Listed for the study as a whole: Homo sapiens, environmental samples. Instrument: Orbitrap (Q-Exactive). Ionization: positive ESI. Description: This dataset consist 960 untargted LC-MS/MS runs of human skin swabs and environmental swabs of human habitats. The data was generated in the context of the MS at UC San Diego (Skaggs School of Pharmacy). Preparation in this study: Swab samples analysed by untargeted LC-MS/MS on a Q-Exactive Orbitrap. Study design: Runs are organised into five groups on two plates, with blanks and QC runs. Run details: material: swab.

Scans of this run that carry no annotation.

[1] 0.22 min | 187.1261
**Major (above 10% of base peak)** 83.0869; 88.0221; 187.1291
**Minor (below 10%)** 75.9238; 129.0073

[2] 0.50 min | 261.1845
**Major (above 10% of base peak)** 149.0235; 261.1847
**Minor (below 10%)** 116.0540; 163.1131; 205.1246

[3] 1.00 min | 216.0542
**Major (above 10% of base peak)** 84.9603; 157.0263; 188.0596; 192.0838; 192.9508; 193.9476; 194.9435; 216.0542
**Minor (below 10%)** 102.9716; 176.9353; 194.0783; 198.0461; 206.0709; 212.9571

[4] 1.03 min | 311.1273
**Major (above 10% of base peak)** 84.9611; 216.0544; 234.0650
**Minor (below 10%)** 90.9777; 102.9718; 130.9394; 170.0504; 175.0362; 198.0469; 217.0610; 230.1430; 253.1349; 311.1298

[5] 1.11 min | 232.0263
**Major (above 10% of base peak)** 96.0822; 120.1010; 138.1111; 170.0262; 174.1292; 186.0237; 188.0370; 204.0352; 204.9357; 208.9599; 210.0466; 214.0198; 216.0579; 232.0262

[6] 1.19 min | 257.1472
**Major (above 10% of base peak)** 140.0681; 234.9554
**Minor (below 10%)** 84.0824; 123.1184; 140.1447; 141.0733; 194.9454; 200.9218; 217.9613; 218.9303; 231.0186

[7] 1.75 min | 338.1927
**Major (above 10% of base peak)** 102.0928; 128.1086; 155.0313; 184.1723; 206.1546; 338.1932
**Minor (below 10%)** 84.0823; 122.1208; 197.1840; 253.7545; 315.8897; 335.2410

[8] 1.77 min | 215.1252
**Major (above 10% of base peak)** 215.1253
**Minor (below 10%)** 80.9490; 81.0711; 95.0868; 107.0867; 111.0452; 115.0405; 125.0974; 157.0263; 176.9412; 192.9510; 193.9345; 193.9504; 204.9393

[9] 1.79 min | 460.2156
**Major (above 10% of base peak)** 81.0710; 123.1186; 145.0510; 202.1072; 203.0579; 260.1127; 261.1195; 460.2174
**Minor (below 10%)** 102.0921; 154.0303; 158.1423; 162.1231; 203.1126; 244.1217

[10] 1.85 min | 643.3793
**Major (above 10% of base peak)** 84.0821; 102.0917; 123.1184; 184.1696; 202.1099; 260.1125; 342.1961; 627.3975; 643.3792
**Minor (below 10%)** 185.1746; 261.1184; 285.1840; 343.2028; 385.2726

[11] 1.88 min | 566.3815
**Major (above 10% of base peak)** 102.0918; 183.1127; 485.3626; 566.3836
**Minor (below 10%)** 103.0958; 123.1182; 128.1088; 132.9565; 302.1990; 436.0622; 484.0694; 486.3717; 529.3879; 530.3926

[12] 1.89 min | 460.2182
**Major (above 10% of base peak)** 81.0710; 99.0450; 123.1185; 145.0512; 202.1071; 203.0580; 260.1125; 261.1189; 460.2167
**Minor (below 10%)** 84.0817; 102.0925; 203.1118; 228.1275; 322.3555

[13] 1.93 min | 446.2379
**Major (above 10% of base peak)** 123.1171; 145.0517; 202.1102; 246.1329; 446.2372
**Minor (below 10%)** 81.0715; 84.0820; 99.0453; 101.0245; 102.0924; 118.0874; 189.0777; 199.1223; 247.1398

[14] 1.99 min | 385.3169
**Major (above 10% of base peak)** 140.0685; 209.1678; 227.1749; 322.2483; 323.2508; 340.2592; 341.2624
**Minor (below 10%)** 95.0869; 96.0821; 102.0927; 114.0927; 207.1413; 322.2143; 340.2209

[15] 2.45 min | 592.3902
**Major (above 10% of base peak)** 89.0602; 133.0875; 177.1149; 547.3436
**Minor (below 10%)** 87.0449; 146.8275; 210.8693; 244.2160; 396.9645; 504.9869

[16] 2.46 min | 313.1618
**Major (above 10% of base peak)** 102.0918; 123.0418; 133.0648; 149.0598; 181.0834; 183.0629; 195.1021; 255.1244; 313.1618
**Minor (below 10%)** 105.0711; 123.1183; 138.0924; 182.0888; 202.1096

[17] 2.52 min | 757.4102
**Major (above 10% of base peak)** 81.0711; 84.0821; 123.1184; 159.0670; 202.1103; 203.0579; 216.1229; 260.1126; 261.1204; 298.2054; 342.1974; 757.4111
**Minor (below 10%)** 102.0927; 285.1830

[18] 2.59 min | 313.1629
**Major (above 10% of base peak)** 123.0418; 133.0649; 151.0390; 181.0833; 183.0626; 313.1617
**Minor (below 10%)** 102.0926; 123.1185; 129.0558; 149.0616; 165.0928; 195.1012; 202.1094; 239.1278

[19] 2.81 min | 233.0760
**Major (above 10% of base peak)** 99.9885; 117.9993; 233.0762
**Minor (below 10%)** 84.9607; 88.0227; 88.9501; 113.9644; 118.0881; 188.9700; 206.9831; 211.9435; 217.1079

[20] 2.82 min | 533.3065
**Major (above 10% of base peak)** 102.0917; 123.1184; 533.3069
**Minor (below 10%)** 81.0710; 84.0820; 103.0962; 128.1080; 140.0700; 184.1715

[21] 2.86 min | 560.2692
**Major (above 10% of base peak)** 102.0928; 123.1183; 145.0517; 202.1072
**Minor (below 10%)** 81.0710; 84.0821; 89.0607; 90.9777; 140.0698; 159.0672; 203.1122; 228.1290; 483.6523; 534.8643

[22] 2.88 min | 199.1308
**Major (above 10% of base peak)** 88.9690; 100.0761; 114.9718; 125.0026; 125.9612; 128.9508; 135.9452; 140.0468; 146.9612; 153.9579; 158.0048; 158.9635; 176.9743; 199.1304

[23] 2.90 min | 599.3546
**Major (above 10% of base peak)** 81.0713; 102.0917; 123.1181; 202.1075; 298.1647; 599.3541
**Minor (below 10%)** 84.0821; 103.0958; 128.1080; 184.1716; 199.0984; 216.1259; 299.1725; 481.3369

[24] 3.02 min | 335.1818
**Major (above 10% of base peak)** 81.0709; 102.0924; 109.0659; 123.0816; 123.1179; 149.0723; 166.9441; 181.0519; 202.1092; 214.9565; 249.1479; 273.1184

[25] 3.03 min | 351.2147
**Major (above 10% of base peak)** 81.0709; 84.0821; 90.9775; 102.0926; 123.1186; 125.0974; 138.0927; 145.0508; 191.1244; 202.1070; 230.1396; 235.0966; 293.1398; 293.1746

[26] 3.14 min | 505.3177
**Major (above 10% of base peak)** 102.0928; 142.1238; 200.1662; 202.1104; 373.2008; 405.2298; 473.2911; 505.3176
**Minor (below 10%)** 84.0819; 162.0780; 184.1711; 198.0980; 231.2065; 284.1886

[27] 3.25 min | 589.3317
**Major (above 10% of base peak)** 123.1185; 202.1071; 389.2343; 589.3318
**Minor (below 10%)** 81.0707; 102.0924; 105.0867; 112.8951; 130.9121; 145.0511; 203.1129; 342.2315; 375.7591

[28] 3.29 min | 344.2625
**Major (above 10% of base peak)** 102.0916; 163.0784; 344.2610
**Minor (below 10%)** 81.0712; 84.0818; 95.0172; 103.0963; 107.0865; 123.1184; 145.0697; 186.1330; 202.1090; 227.1483; 244.1752

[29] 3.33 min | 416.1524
**Major (above 10% of base peak)** 213.0367; 214.0436; 369.1527; 416.1517
**Minor (below 10%)** 81.0707; 101.0606; 123.1178; 167.0723; 179.1060; 197.1164; 216.1244; 370.1589

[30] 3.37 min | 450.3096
**Major (above 10% of base peak)** 97.0660; 99.0454; 101.0610; 102.0925; 123.0819; 123.1176; 140.0695; 141.0923; 202.1102

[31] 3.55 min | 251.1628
**Major (above 10% of base peak)** 251.1618
**Minor (below 10%)** 81.0708; 99.9884; 109.0660; 121.1028; 123.0433; 123.1180; 133.0662; 133.9707; 135.0816; 165.0901; 171.1280; 197.1197; 233.1552

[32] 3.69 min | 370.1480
**Major (above 10% of base peak)** 123.0428; 124.0885; 155.0312; 191.1044; 192.1098; 238.1049; 239.1101; 323.1511; 370.1474
**Minor (below 10%)** 81.0712; 95.0863; 179.1071; 181.0853; 255.1217

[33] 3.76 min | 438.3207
**Major (above 10% of base peak)** 298.2011; 338.2320; 339.2344; 438.3207
**Minor (below 10%)** 102.0921; 123.1176; 195.1413; 298.1702; 299.2097; 338.1938; 379.2160

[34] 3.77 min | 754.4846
**Major (above 10% of base peak)** 84.0822; 123.1186; 184.1694; 202.1071; 324.2234; 371.2164; 754.4831
**Minor (below 10%)** 123.1105; 150.9504; 179.7821; 185.1742; 285.1828; 567.4684; 654.4107

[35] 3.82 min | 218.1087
**Major (above 10% of base peak)** 194.9466; 203.0885; 218.1087
**Minor (below 10%)** 82.9462; 85.8643; 154.9433; 172.9544; 196.7790; 203.1448

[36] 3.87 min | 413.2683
**Major (above 10% of base peak)** 301.1447; 413.2654
**Minor (below 10%)** 80.9490; 81.0708; 116.0430; 141.9781; 225.1126; 339.6516; 349.0843

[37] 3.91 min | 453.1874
**Major (above 10% of base peak)** 413.2663; 453.1875
**Minor (below 10%)** 90.9173; 123.0425; 127.9086; 140.0698; 146.1102; 173.1320; 179.8574; 258.3053; 383.0172

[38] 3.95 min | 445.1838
**Major (above 10% of base peak)** 119.0857; 120.0904; 133.0665; 149.0597
**Minor (below 10%)** 83.0503; 85.0295; 99.0452; 107.0868; 111.0453; 123.0820; 123.1176; 140.0697; 147.0661; 165.0567

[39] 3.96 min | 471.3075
**Major (above 10% of base peak)** 102.0917; 123.1186; 471.3066
**Minor (below 10%)** 81.0710; 84.0820; 99.0450; 103.0958; 111.0814; 123.0813; 151.1653; 202.1094; 230.8412; 265.1178; 396.8911

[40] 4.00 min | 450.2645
**Major (above 10% of base peak)** 97.1027; 123.1184; 125.0978; 171.1031; 189.1148; 227.1275; 245.1380; 415.2414
**Minor (below 10%)** 81.0709; 99.0452; 228.1332; 397.2271; 416.2408; 450.2694

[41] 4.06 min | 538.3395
**Major (above 10% of base peak)** 123.1170; 298.2058; 338.2322; 339.2367; 538.3376
**Minor (below 10%)** 81.0710; 123.0814; 124.1212; 140.0700; 168.1479; 195.1391; 364.2525

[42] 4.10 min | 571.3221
**Major (above 10% of base peak)** 123.1184; 145.0514; 202.1073; 203.1137; 571.3196
**Minor (below 10%)** 81.0712; 84.0819; 102.0924; 124.1213; 140.0701; 162.0777; 284.1903; 369.3217; 371.2239

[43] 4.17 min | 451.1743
**Major (above 10% of base peak)** 451.1725
**Minor (below 10%)** 81.0710; 97.0659; 98.9674; 99.0452; 100.1079; 121.1024; 123.1184; 229.8843; 406.2704; 408.6942

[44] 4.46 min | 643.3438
**Major (above 10% of base peak)** 81.0714; 123.1187; 159.0676; 216.1267; 217.1299; 260.1176; 382.2221; 429.2236; 643.3420
**Minor (below 10%)** 84.0823; 99.0453; 102.0930; 216.1038; 430.2362

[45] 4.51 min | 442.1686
**Major (above 10% of base peak)** 123.1180; 156.1039; 241.0316; 273.0580; 395.1679; 442.1688
**Minor (below 10%)** 122.1098; 123.0429; 133.0662; 167.0068; 242.0367; 274.0655; 396.1743

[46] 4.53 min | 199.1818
**Major (above 10% of base peak)** 83.0868; 88.9689; 100.0761; 114.9717; 125.0040; 125.9611; 128.9507; 135.9469; 146.9612; 153.9557; 158.9612; 176.9743; 199.1807
**Minor (below 10%)** 90.9492

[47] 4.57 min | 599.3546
**Major (above 10% of base peak)** 81.0710; 102.0928; 123.1169; 140.0692; 173.0831; 202.1101; 230.1424; 324.2209; 371.2181; 372.2289; 599.3539
**Minor (below 10%)** 129.0560; 202.0906; 231.1428

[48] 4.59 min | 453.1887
**Major (above 10% of base peak)** 413.2654; 453.1881
**Minor (below 10%)** 81.0711; 94.0565; 123.1178; 133.0662; 168.1403; 171.1394; 291.2234

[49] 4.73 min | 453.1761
**Major (above 10% of base peak)** 123.1183; 133.0660; 140.0690; 210.1885; 211.1901; 303.1227; 413.2670
**Minor (below 10%)** 81.0712; 123.0816; 227.2146; 230.2326; 273.0550; 279.2140; 319.1231

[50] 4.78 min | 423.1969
**Major (above 10% of base peak)** 90.9771; 220.9376; 423.1976
**Minor (below 10%)** 77.9286; 158.9660; 220.9183; 288.9260; 405.1692

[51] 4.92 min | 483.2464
**Major (above 10% of base peak)** 119.0857; 135.0822; 185.1535
**Minor (below 10%)** 120.0900; 123.0424; 123.1179; 133.0658; 138.0919; 138.1290; 172.2046; 175.0186; 282.0193; 454.7689

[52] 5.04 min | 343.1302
**Major (above 10% of base peak)** 81.0706; 95.0870; 97.1024; 109.1026; 123.1186; 240.2359; 343.1310
**Minor (below 10%)** 83.0866; 105.0345; 107.0867; 121.1023; 135.1184; 149.0616; 303.1964

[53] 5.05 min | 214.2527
**Major (above 10% of base peak)** 85.1016; 157.0280; 159.0228; 214.2562
**Minor (below 10%)** 81.0711; 83.0867; 88.0769; 95.0869; 96.0779; 109.1024; 116.0541; 123.0817; 123.1186; 149.9418

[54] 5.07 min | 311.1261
**Major (above 10% of base peak)** 95.0870; 142.9384; 159.0226; 270.3152; 277.1842; 277.2214; 293.2158; 295.2318; 311.1260
**Minor (below 10%)** 81.0710; 109.1021; 215.0850; 268.2676; 295.1954

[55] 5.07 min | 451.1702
**Major (above 10% of base peak)** 89.0611; 140.0696; 279.2727; 317.1035; 343.1390; 430.8766; 447.8932

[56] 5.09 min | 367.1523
**Major (above 10% of base peak)** 166.9748; 321.2393; 367.1520
**Minor (below 10%)** 81.0709; 89.0609; 95.0866; 142.9402; 167.9796; 199.1710; 245.1530; 247.8549; 311.1288; 322.2470; 327.1956

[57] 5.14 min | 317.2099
**Major (above 10% of base peak)** 271.2104; 317.2091
**Minor (below 10%)** 81.0707; 83.0869; 95.0867; 106.0874; 109.1023; 123.1189; 137.0974; 163.1135; 221.1193; 273.1880; 299.2025; 301.1844

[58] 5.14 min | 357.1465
**Major (above 10% of base peak)** 81.0709; 109.1025; 123.1184; 138.9060; 232.8123; 311.2021; 316.1901; 317.1778; 317.2118; 339.2327; 349.9021

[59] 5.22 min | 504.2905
**Major (above 10% of base peak)** 119.0872; 174.1300; 383.0966; 397.1123; 440.1541; 441.1590; 442.1550; 458.1676; 460.1651
**Minor (below 10%)** 107.0870; 123.1177; 254.9804; 417.1420; 435.1559

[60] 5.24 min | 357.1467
**Major (above 10% of base peak)** 317.2061; 357.1464
**Minor (below 10%)** 81.0708; 95.0866; 109.1027; 123.1178; 311.2030; 315.1956

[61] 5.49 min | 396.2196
**Major (above 10% of base peak)** 309.1503; 327.1677; 335.1664; 337.1820; 338.1851; 355.1925; 356.1952
**Minor (below 10%)** 89.0603; 121.0663; 271.1538; 333.1499; 336.1758; 353.1775; 373.1968

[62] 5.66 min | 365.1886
**Major (above 10% of base peak)** 279.1041; 281.1200; 299.1301; 301.1457; 302.1486; 303.1463; 319.1562; 320.1594; 321.1568; 337.1673
**Minor (below 10%)** 174.9924; 189.0054; 283.1401; 324.1681

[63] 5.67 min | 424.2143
**Major (above 10% of base peak)** 335.1664; 337.1819; 338.1850; 355.1925; 356.1959
**Minor (below 10%)** 243.0662; 257.0819; 333.1498; 336.1682; 339.1836; 353.1769; 357.1987; 378.2085; 385.1790

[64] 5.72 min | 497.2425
**Major (above 10% of base peak)** 89.0613; 133.0879; 177.1151; 283.1804; 441.1793
**Minor (below 10%)** 85.1025; 90.0644; 134.0913; 171.0164; 195.1415; 283.1466; 284.1837; 442.1958; 457.3381

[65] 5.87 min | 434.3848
**Major (above 10% of base peak)** 89.0602; 149.0252; 195.1226; 283.2626; 284.2657; 309.1515; 311.1719; 327.1614; 329.1769; 330.1800; 331.1836; 347.1875; 348.1909; 349.1883

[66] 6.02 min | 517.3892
**Major (above 10% of base peak)** 89.0611; 128.0836; 249.0694; 305.1292; 361.1924; 362.2022; 392.3750; 393.3831; 417.2575; 473.3245
**Minor (below 10%)** 85.0770; 418.2621; 437.4100; 474.3237

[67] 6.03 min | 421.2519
**Major (above 10% of base peak)** 189.0056; 335.1657; 337.1816; 339.1975; 355.1926; 357.2083; 358.2113; 359.2095; 375.2181; 376.2219; 377.2202
**Minor (below 10%)** 174.9898; 338.1919; 353.1771

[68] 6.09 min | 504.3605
**Major (above 10% of base peak)** 235.0556; 291.0829; 291.1192; 292.1225; 347.1410; 347.1766; 348.1801; 403.2056; 403.2459; 404.2475; 459.3141
**Minor (below 10%)** 87.0927; 236.0578; 311.2989

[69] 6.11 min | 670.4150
**Major (above 10% of base peak)** 545.4019; 546.4053; 589.4273; 590.4316
**Minor (below 10%)** 545.2864; 545.3221; 547.4075; 591.4359

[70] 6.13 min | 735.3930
**Major (above 10% of base peak)** 612.5045; 615.4423; 735.3925
**Minor (below 10%)** 85.0771; 89.0611; 112.0879; 133.0876; 381.2996; 501.3747; 502.3869; 545.4024; 616.4612; 656.5311; 704.3376

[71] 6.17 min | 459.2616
**Major (above 10% of base peak)** 119.0871; 291.0779; 347.1462; 347.1812; 348.1501; 403.2025; 404.2065; 459.2655
**Minor (below 10%)** 135.0821; 235.0550; 291.0484; 291.1126; 292.0863; 355.2197

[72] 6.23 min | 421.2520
**Major (above 10% of base peak)** 335.1732; 337.1824; 339.2035; 355.1991; 357.2081; 358.2116; 359.2093; 375.2177; 376.2296; 377.2279
**Minor (below 10%)** 85.0771; 85.1026; 189.0080; 340.2050

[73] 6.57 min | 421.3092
**Major (above 10% of base peak)** 365.2469; 421.3094
**Minor (below 10%)** 309.1839; 310.1926; 357.2149; 365.2048; 366.2501

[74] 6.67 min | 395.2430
**Major (above 10% of base peak)** 303.2335; 349.1931; 349.2408; 395.2410
**Minor (below 10%)** 81.0711; 83.0871; 85.0661; 97.1023; 109.1025; 110.0723; 156.9806; 173.0121; 189.0076; 331.1842

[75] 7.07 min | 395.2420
**Major (above 10% of base peak)** 174.9926; 331.1775; 349.1933; 349.2406; 350.2411; 395.2400
**Minor (below 10%)** 85.0769; 110.0728; 112.0875; 173.0126; 189.0068; 303.2334; 333.1762; 351.1867

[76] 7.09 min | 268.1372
**Major (above 10% of base peak)** 89.0603; 95.0869; 98.9845; 110.0727; 133.0877; 147.0683; 161.0835; 185.0032; 186.0800; 188.0950; 195.1229; 223.1212; 227.1078; 229.1222

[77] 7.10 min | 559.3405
**Major (above 10% of base peak)** 204.9572; 222.9645; 279.0269; 280.0297; 335.0893
**Minor (below 10%)** 85.0766; 95.0497; 127.0214; 128.9229; 149.0981; 188.9797; 222.9442; 223.9672; 281.0285

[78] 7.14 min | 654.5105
**Major (above 10% of base peak)** 233.1939; 295.1741; 563.4193; 619.4710; 620.4765
**Minor (below 10%)** 191.1100; 237.1137; 349.2198; 434.2849; 451.2886; 452.2910; 564.4240; 581.4324; 637.4940

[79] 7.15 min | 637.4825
**Major (above 10% of base peak)** 177.1296; 191.1097; 233.1897; 237.1158; 295.1690; 349.2170; 395.2292; 405.3024; 433.2808; 451.2911; 563.4097; 564.4215; 619.4722; 620.4750

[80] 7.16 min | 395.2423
**Major (above 10% of base peak)** 189.0082; 303.2339; 331.1849; 349.1938; 349.2413; 350.2432; 395.2410
**Minor (below 10%)** 112.0883; 116.9731; 145.0174; 158.9965; 174.9919; 177.0076; 332.1850

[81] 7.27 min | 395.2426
**Major (above 10% of base peak)** 349.2411; 350.2373; 395.2405
**Minor (below 10%)** 110.0725; 112.0884; 116.9732; 173.0126; 174.9922; 189.0085; 195.0697; 203.0229; 303.2350; 331.1850; 349.1945

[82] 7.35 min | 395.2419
**Major (above 10% of base peak)** 303.2292; 349.2345; 395.2407
**Minor (below 10%)** 90.9779; 110.0725; 158.9659; 173.0125; 174.9920; 177.0078; 189.0073; 331.1837; 349.1953; 350.2030; 350.2442

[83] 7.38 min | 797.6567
**Major (above 10% of base peak)** 81.0710; 797.6619
**Minor (below 10%)** 83.0866; 95.0862; 109.1023; 117.0920; 457.0394; 523.4793

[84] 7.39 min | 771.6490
**Major (above 10% of base peak)** 771.6462
**Minor (below 10%)** 79.9311; 81.0712; 90.9785; 95.0867; 117.0920; 721.1385; 750.7748

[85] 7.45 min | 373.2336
**Major (above 10% of base peak)** 90.9771; 327.2263; 328.2357; 373.2358
**Minor (below 10%)** 82.9049; 87.0568; 87.0928; 98.0721; 112.0408; 285.0576; 327.1932

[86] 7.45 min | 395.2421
**Major (above 10% of base peak)** 90.9779; 158.9639; 206.1202; 349.2398; 395.2401
**Minor (below 10%)** 85.0770; 110.0723; 164.0835; 174.9916; 189.0072; 303.2317; 349.1957; 350.2400; 379.3179

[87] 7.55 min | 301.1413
**Major (above 10% of base peak)** 110.0729; 112.0879; 261.1884; 301.1454
**Minor (below 10%)** 85.0771; 107.0223; 109.0770; 136.0871; 138.1038; 149.0850; 163.1002; 177.1151; 243.1143; 257.1157

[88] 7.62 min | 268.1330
**Major (above 10% of base peak)** 89.0608; 90.9771; 98.9846; 141.0118; 157.0061; 158.9653; 185.0009; 186.0797; 195.1253; 200.0951; 227.1072; 228.2342; 229.1239; 268.1303

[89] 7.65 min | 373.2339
**Major (above 10% of base peak)** 90.9771; 327.2266; 328.2293; 373.2366
**Minor (below 10%)** 112.0880; 112.9335; 200.1565; 292.9534; 327.1926; 337.6945

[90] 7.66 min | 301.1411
**Major (above 10% of base peak)** 110.0724; 261.1868; 301.1451
**Minor (below 10%)** 97.0772; 109.0770; 111.0930; 112.0880; 124.0881; 136.0880; 148.0880; 149.0841; 175.0994; 192.1265; 211.1283

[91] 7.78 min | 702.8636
**Major (above 10% of base peak)** 90.9781; 158.9640; 226.9513; 362.9268
**Minor (below 10%)** 80.9485; 216.9227; 226.9303; 227.9582; 294.9384; 296.8649; 306.9004; 430.9207; 563.5124

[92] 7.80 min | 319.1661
**Major (above 10% of base peak)** 234.8599; 244.8593; 256.8434; 272.8546; 274.8543; 319.1661
**Minor (below 10%)** 90.9782; 184.8888; 216.8525; 246.8610; 254.8438; 273.8618; 274.8260; 297.8752

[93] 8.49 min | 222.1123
**Major (above 10% of base peak)** 113.9652; 119.0508; 132.9605; 137.9642; 141.9585; 155.9746; 156.9825; 159.9710; 174.9937; 177.9564; 178.1250; 200.0198; 200.9753; 222.1158
